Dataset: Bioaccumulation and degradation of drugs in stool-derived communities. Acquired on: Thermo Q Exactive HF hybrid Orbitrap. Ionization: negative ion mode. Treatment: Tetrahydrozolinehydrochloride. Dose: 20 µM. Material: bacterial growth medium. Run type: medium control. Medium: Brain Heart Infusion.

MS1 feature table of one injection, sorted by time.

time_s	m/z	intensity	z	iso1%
174	161.056	9.2e5	-	-
174	537.063	6.4e5	-	-
174	114.019	5.7e5	-	-
174	185.056	3.7e5	-	-
174	133.027	3.3e5	-	-
174	301.044	2.7e5	-	-
174	166.965	2.6e5	-	-
174	71.013	2.5e5	-	-
174	236.023	2.2e5	-	-
174	198.991	2.2e5	-	-
174	329.194	1.9e5	-	-
174	197.895	3.7e5	-	-
174	371.157	3.0e5	-	-
174	373.065	2.9e5	-	-
174	314.906	2.5e5	-	-
174	178.884	2.4e5	-	-
174	310.152	1.7e5	-	-
174	277.033	1.5e5	-	-
175	483.294	1.4e6	1	26
175	196.950	1.2e6	-	-
175	342.144	9.7e5	-	-
175	303.131	8.6e5	-	-
175	202.083	7.8e5	-	-
175	158.925	6.5e5	-	-
175	420.021	5.6e5	-	-
175	308.162	5.3e5	-	-
175	443.632	5.2e5	2	39
175	294.928	5.0e5	-	-
175	581.271	4.5e5	-	-
175	401.108	4.4e5	-	-
175	331.055	4.3e5	-	-
175	257.126	4.1e5	-	-
175	406.139	3.9e5	-	-
175	559.238	3.9e5	-	-
175	376.136	3.8e5	-	-
175	257.114	3.6e5	-	-
175	264.146	3.6e5	-	-
175	178.940	3.4e5	-	-
175	301.188	3.2e5	-	-
175	272.089	3.1e5	-	-
175	112.936	2.9e5	-	-
175	406.076	2.3e5	-	-
175	543.243	2.3e5	-	-
175	401.215	2.2e5	-	-
175	204.015	2.1e5	-	-
175	617.243	2.0e5	-	-
175	73.230	2.0e5	-	-
175	485.202	1.9e5	-	-
175	152.002	1.7e5	-	-
175	399.165	1.4e5	-	-
175	210.962	3.8e5	-	-
175	216.928	2.9e5	-	-
175	412.113	2.8e5	-	-
175	262.104	2.7e5	-	-
175	251.115	2.4e5	-	-
175	97.237	2.4e5	-	-
175	358.066	2.4e5	-	-
175	96.701	2.3e5	-	-
175	364.065	1.7e5	-	-
175	115.039	1.5e5	-	-
175	203.019	1.4e5	-	-
176	460.028	5.5e5	-	-
176	164.956	3.5e5	-	-
176	332.110	1.4e5	-	-
176	369.058	8.6e5	-	-
176	383.059	7.0e5	-	-
176	433.158	4.3e5	-	-
176	300.049	4.1e5	-	-
176	297.083	2.8e5	-	-
176	372.081	2.7e5	-	-
176	330.071	2.5e5	-	-
176	248.077	2.1e5	-	-
176	270.157	1.6e5	-	-
176	274.105	1.0e6	1	9
176	236.077	3.9e5	-	-
176	404.131	2.2e5	-	-
177	469.278	1.5e6	1	23
177	309.132	1.4e6	-	-
177	393.222	1.4e6	-	-
177	308.099	1.4e6	1	11
177	188.067	1.3e6	-	-
177	156.077	1.2e6	-	-
177	445.193	1.1e6	-	-
177	246.073	1.1e6	-	-
177	259.105	1.0e6	-	-
177	266.088	9.3e5	1	8
177	180.148	7.2e5	-	-
177	155.059	7.0e5	-	-
177	567.334	6.4e5	-	-
177	444.246	6.2e5	1	35
177	619.305	6.1e5	-	-
177	93.045	5.2e5	-	-
177	362.121	5.1e5	-	-
177	423.163	5.0e5	2	29
177	268.055	4.8e5	-	-
177	328.174	4.8e5	-	-
177	420.174	4.5e5	-	-
177	673.270	4.4e5	1	37
177	250.093	3.4e5	-	-
177	61.987	3.2e5	-	-
177	387.152	3.0e5	-	-
177	379.136	3.0e5	-	-
177	351.141	3.0e5	-	-
177	673.317	2.9e5	-	-
177	346.137	2.5e5	-	-
177	307.115	2.5e5	-	-
177	165.040	2.4e5	-	-
177	137.035	2.2e5	-	-
177	110.071	2.2e5	-	-
177	368.158	1.4e5	-	-
177	179.141	1.3e5	-	-
177	242.151	9.2e5	-	-
177	292.115	8.0e5	-	-
177	345.214	7.1e5	-	-
177	195.051	6.2e5	-	-
177	239.115	5.5e5	-	-
177	280.104	4.8e5	-	-
177	289.115	4.1e5	-	-
177	367.136	3.7e5	-	-
177	505.179	3.2e5	-	-
177	372.225	3.1e5	-	-
177	340.163	2.7e5	-	-
177	531.279	2.3e5	-	-
177	391.147	2.1e5	-	-
177	402.236	2.0e5	-	-
177	367.174	2.0e5	-	-
177	473.273	1.7e5	-	-
177	108.056	1.5e5	-	-
177	375.152	1.5e5	-	-
177	459.258	1.4e5	-	-
177	498.232	1.4e5	-	-
177	455.263	1.4e5	-	-
177	359.050	1.3e5	-	-
178	333.142	1.4e6	1	19
178	373.209	1.3e6	1	18
178	215.067	1.2e6	-	-
178	243.062	1.2e6	-	-
178	116.928	9.9e5	-	-
178	290.100	7.2e5	-	-
178	153.148	6.6e5	-	-
178	325.162	5.9e5	-	-
178	162.040	5.4e5	-	-
178	320.110	4.8e5	-	-
178	358.210	4.6e5	-	-
178	516.279	4.3e5	-	-
178	146.095	4.2e5	-	-
178	472.205	3.8e5	-	-
178	248.089	3.2e5	-	-
178	376.101	3.1e5	-	-
178	430.231	2.5e5	-	-
178	420.236	2.2e5	-	-
178	296.136	1.9e5	-	-
178	416.215	1.8e5	-	-
178	135.029	1.7e5	-	-
178	313.188	1.6e5	-	-
178	132.923	1.5e5	-	-
178	432.174	1.3e5	-	-
178	501.268	1.3e5	-	-
178	429.247	1.2e5	-	-
178	211.083	1.0e6	1	10
178	171.041	9.2e5	-	-
178	287.173	8.5e5	-	-
178	115.920	6.9e5	-	-
178	100.933	6.9e5	-	-
178	337.126	5.9e5	-	-
178	388.147	5.8e5	-	-
178	406.220	5.5e5	-	-
178	189.051	4.8e5	-	-
178	492.294	4.4e5	-	-
178	359.194	4.1e5	1	18
178	331.126	3.5e5	-	-
178	245.089	3.3e5	-	-
178	317.183	3.2e5	-	-
178	305.018	2.9e5	-	-
178	460.241	2.9e5	-	-
178	382.173	2.8e5	-	-
178	388.220	2.8e5	-	-
178	485.200	2.6e5	-	-
178	326.147	2.5e5	-	-
178	357.104	2.3e5	-	-
178	444.174	2.0e5	-	-
178	428.227	1.8e5	-	-
179	460.224	6.6e5	1	22
179	497.102	5.8e5	1	23
179	361.137	4.4e5	-	-
179	365.120	3.3e5	-	-
179	317.110	3.2e5	-	-
179	318.094	2.7e5	-	-
179	390.116	2.3e5	-	-
179	814.795	2.1e5	2	72
179	314.055	1.8e5	-	-
179	395.131	1.8e5	-	-
179	403.147	1.6e5	-	-
179	377.132	1.4e5	-	-
179	294.083	1.2e6	1	10
179	491.163	1.2e6	1	18
179	282.121	1.2e6	1	12
179	348.105	7.7e5	-	-
179	519.158	4.1e5	-	-
179	242.078	3.2e5	-	-
179	191.029	3.0e5	-	-
179	316.115	2.7e5	-	-
179	312.132	1.9e5	-	-
179	520.750	1.7e5	2	83
179	418.158	1.7e5	-	-
179	306.094	1.6e5	-	-
179	314.113	1.4e5	-	-
179	171.006	1.3e5	-	-
179	245.125	9.5e5	1	11
179	274.152	7.4e5	-	-
179	229.046	3.6e5	-	-
179	462.184	3.1e5	-	-
179	660.809	2.8e5	2	65
179	532.238	2.8e5	1	34
179	490.179	2.1e5	-	-
179	540.172	1.5e5	-	-
180	111.008	1.4e6	1	7
180	201.051	5.6e5	-	-
180	317.147	5.0e5	1	10
180	345.178	3.9e5	-	-
180	404.143	3.6e5	-	-
180	224.067	3.5e5	-	-
180	217.119	3.4e5	-	-
180	681.179	2.0e5	-	-
180	704.240	1.8e5	-	-
180	405.127	1.7e5	-	-
180	487.252	1.6e5	-	-
180	230.126	7.3e5	1	9
180	374.132	3.4e5	-	-
180	521.739	3.1e5	2	51
180	304.526	2.5e5	-	-
180	361.045	2.2e5	-	-
180	386.277	1.7e5	-	-
180	336.042	1.7e5	-	-
180	224.023	1.7e5	-	-
180	414.284	1.6e5	-	-
180	610.059	1.5e5	-	-
181	302.147	7.9e5	1	15
181	335.157	7.0e5	1	11
181	269.089	6.5e5	-	-
181	268.105	3.7e5	-	-
181	161.093	2.8e5	-	-
181	303.167	2.6e5	-	-
181	652.343	2.2e5	1	31
181	359.169	1.9e5	-	-
181	228.063	1.9e5	-	-
181	487.211	1.6e5	2	48
181	273.157	4.9e5	-	-
181	324.529	4.4e5	2	28
181	513.124	1.8e5	-	-
181	620.218	1.6e5	-	-
181	477.148	1.4e5	-	-
182	549.217	1.3e6	1	27
182	190.972	7.5e5	-	-
182	301.163	6.0e5	1	14
182	260.137	5.2e5	-	-
182	395.241	3.9e5	1	20
182	203.103	3.3e5	1	12
182	191.011	3.1e5	-	-
182	616.296	1.3e5	-	-
182	259.141	7.9e5	1	10
182	333.059	7.1e5	-	-
182	191.015	5.5e5	-	-
182	288.132	3.8e5	-	-
182	184.001	2.9e5	-	-
182	589.280	2.1e5	2	75
182	287.148	1.9e5	-	-
182	333.178	1.6e5	-	-
182	854.779	1.4e5	2	52
182	242.115	1.3e5	-	-
182	402.200	8.2e5	1	17
182	515.320	4.1e5	1	28
182	361.173	3.7e5	1	14
182	87.008	3.6e5	-	-
182	378.188	1.4e5	-	-
183	307.151	1.4e6	1	15
183	621.201	5.7e5	1	29
183	389.168	2.7e5	-	-
183	360.189	2.3e5	-	-
183	606.075	2.1e5	-	-
183	564.180	1.8e5	1	25
183	191.069	6.3e5	-	-
183	347.157	5.6e5	1	14
183	549.181	5.5e5	-	-
183	578.689	4.5e5	1	25
183	324.037	4.3e5	-	-
183	388.184	2.8e5	-	-
183	492.159	2.3e5	-	-
183	375.152	2.0e5	-	-
183	338.067	2.0e5	-	-
183	458.078	1.7e5	2	48
184	344.040	3.4e5	2	36
184	116.071	1.2e6	-	-
184	113.936	8.0e5	-	-
184	195.859	2.5e5	-	-
184	79.956	2.2e5	-	-
184	291.794	1.8e5	-	-
185	96.976	1.2e6	-	-
185	158.978	1.2e6	1	12
185	96.942	1.1e6	-	-
185	210.904	1.0e6	-	-
185	196.923	9.7e5	-	-
185	282.157	6.2e5	1	13
185	288.987	3.8e5	-	-
185	98.963	3.7e5	-	-
185	579.191	2.6e5	-	-
185	196.931	1.9e5	-	-
185	195.926	1.6e5	-	-
185	164.934	1.3e5	-	-
185	111.008	1.3e6	-	-
185	97.959	3.8e5	-	-
185	421.076	3.8e5	1	17
185	96.963	2.7e5	-	-
185	196.885	2.1e5	-	-
185	96.965	2.0e5	-	-
185	191.032	1.5e5	-	-
185	174.937	1.5e5	-	-
185	99.925	1.3e5	-	-
185	259.023	6.8e5	-	-
185	96.978	5.6e5	-	-
185	356.990	3.3e5	-	-
185	216.909	2.1e5	-	-
186	350.103	5.7e5	1	14
186	273.193	4.7e5	1	9
186	301.199	3.3e5	1	13
186	618.672	3.2e5	-	-
187	457.538	2.3e5	-	-
187	530.295	1.7e5	1	22
187	146.938	5.6e5	-	-
187	133.013	5.6e5	-	-
187	477.541	2.5e5	2	34
188	132.029	3.5e5	1	4
188	477.050	3.0e5	-	-
189	497.053	2.4e5	1	40
189	111.008	1.2e6	-	-
189	61.987	2.5e5	-	-
190	191.029	2.9e5	-	-
190	116.928	7.8e5	-	-
190	191.066	6.6e5	-	-
190	87.008	3.2e5	-	-
191	111.008	1.3e6	-	-
191	96.959	6.4e5	-	-
191	146.938	7.4e5	-	-
191	190.969	4.8e5	-	-
192	118.050	5.5e5	-	-
193	191.070	5.2e5	-	-
193	116.928	1.0e6	-	-
193	102.948	1.5e5	-	-
193	187.941	2.8e5	-	-
194	231.932	1.4e6	-	-
194	232.931	1.5e5	-	-
194	235.926	1.3e5	-	-
194	116.928	1.1e6	-	-
194	87.008	3.1e5	-	-
195	89.024	5.5e5	-	-
195	293.049	1.2e5	1	11
196	190.973	3.1e5	-	-
196	89.024	5.7e5	-	-
197	174.956	1.4e6	-	-
197	116.928	1.2e6	-	-
198	61.987	5.6e5	-	-
198	242.943	1.3e5	-	-
198	191.029	1.3e5	-	-
199	111.008	5.7e5	-	-
200	116.928	1.3e6	-	-
200	68.995	8.5e5	-	-
200	190.973	2.5e5	-	-
200	191.029	1.3e5	-	-
201	289.937	2.3e5	-	-
201	124.040	2.2e5	1	11
201	116.071	9.2e5	-	-
201	180.973	3.7e5	-	-
202	116.928	1.3e6	-	-
202	115.920	3.6e5	-	-
203	113.007	1.9e5	-	-
203	118.050	4.3e5	-	-
204	128.035	1.4e6	-	-
204	190.973	2.1e5	-	-
205	96.969	1.3e6	-	-
205	128.035	1.5e6	-	-
205	68.995	9.8e5	-	-
205	190.970	2.3e5	-	-
207	100.933	8.4e5	-	-
208	191.070	1.4e5	-	-
209	121.029	3.0e5	-	-
209	144.923	7.8e5	-	-
209	273.943	1.9e5	1	13
210	171.910	3.8e5	-	-
211	196.894	3.6e5	-	-
211	61.987	8.4e5	-	-
211	173.926	5.0e5	-	-
211	88.040	2.8e5	-	-
211	118.050	4.4e5	-	-
213	118.923	2.4e5	-	-
213	112.964	1.8e5	-	-
214	89.024	5.3e5	-	-
214	128.035	1.5e6	-	-
214	113.007	1.9e5	-	-
214	144.923	1.2e6	-	-
215	117.928	4.0e5	-	-
